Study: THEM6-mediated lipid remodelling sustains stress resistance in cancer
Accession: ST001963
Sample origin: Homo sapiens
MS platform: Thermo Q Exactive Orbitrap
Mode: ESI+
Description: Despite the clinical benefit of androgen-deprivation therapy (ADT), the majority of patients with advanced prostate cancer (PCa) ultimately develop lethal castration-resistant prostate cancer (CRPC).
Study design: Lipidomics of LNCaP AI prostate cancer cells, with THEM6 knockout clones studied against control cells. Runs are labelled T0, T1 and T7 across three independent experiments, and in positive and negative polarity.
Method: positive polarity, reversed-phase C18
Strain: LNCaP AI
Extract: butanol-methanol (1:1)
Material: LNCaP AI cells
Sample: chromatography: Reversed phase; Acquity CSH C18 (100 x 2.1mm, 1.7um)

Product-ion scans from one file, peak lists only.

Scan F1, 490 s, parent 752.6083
++++ [above 50% of base peak]: 184.0734. + [below 5%]: 86.0966; 752.6076.

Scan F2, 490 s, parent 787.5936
++++ [above 50% of base peak]: 184.0734. +++ [20-50%]: 185.0771; 186.0780. ++ [5-20%]: 603.5326. + [below 5%]: 86.0967; 101.9372; 103.9743; 125.8869; 187.0809; 341.3023; 480.2907; 787.5903.

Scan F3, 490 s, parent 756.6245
++++ [above 50% of base peak]: 184.0735. +++ [20-50%]: 185.0769; 186.0778. + [below 5%]: 86.0962; 187.0812; 391.1072; 535.5215.

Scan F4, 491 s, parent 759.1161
++++ [above 50% of base peak]: 184.0734. + [below 5%]: 86.0964; 185.0769.

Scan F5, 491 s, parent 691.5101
++++ [above 50% of base peak]: 184.0733; 550.4902. ++ [5-20%]: 549.4881. + [below 5%]: 74.9398; 190.8673; 214.8507; 260.2320; 274.0780; 384.3556; 392.8725; 492.3407.

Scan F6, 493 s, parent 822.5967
++++ [above 50% of base peak]: 184.0733. ++ [5-20%]: 532.9467; 753.8011. + [below 5%]: 236.8509; 387.2910.

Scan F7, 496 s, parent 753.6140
++++ [above 50% of base peak]: 184.0735. + [below 5%]: 86.0964; 753.6132.

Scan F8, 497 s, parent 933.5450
++++ [above 50% of base peak]: 286.9903; 933.5439. ++ [5-20%]: 656.5673. + [below 5%]: 64.9386; 99.0589; 152.1380; 199.8014; 244.0643; 289.8213; 305.0002; 691.5136; 700.7470.

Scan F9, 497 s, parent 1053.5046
++++ [above 50% of base peak]: 286.9892; 933.5443. ++ [5-20%]: 184.7832; 320.0921; 954.0588; 1053.5073.

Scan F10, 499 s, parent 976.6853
++++ [above 50% of base peak]: 88.1122. ++ [5-20%]: 684.2752; 941.7220. + [below 5%]: 172.1510; 260.0732; 282.8655.

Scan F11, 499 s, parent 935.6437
++++ [above 50% of base peak]: 630.5541. +++ [20-50%]: 286.9905; 341.3040; 342.3094. ++ [5-20%]: 147.9484; 168.0844; 203.9824; 221.0225; 222.2427; 243.9124; 529.4149; 629.5485.

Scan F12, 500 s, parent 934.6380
++++ [above 50% of base peak]: 286.9905; 629.5508. +++ [20-50%]: 341.3044. ++ [5-20%]: 287.9938. + [below 5%]: 81.0697; 274.8929; 362.8980; 425.3592; 695.1607; 829.2822; 929.1692.
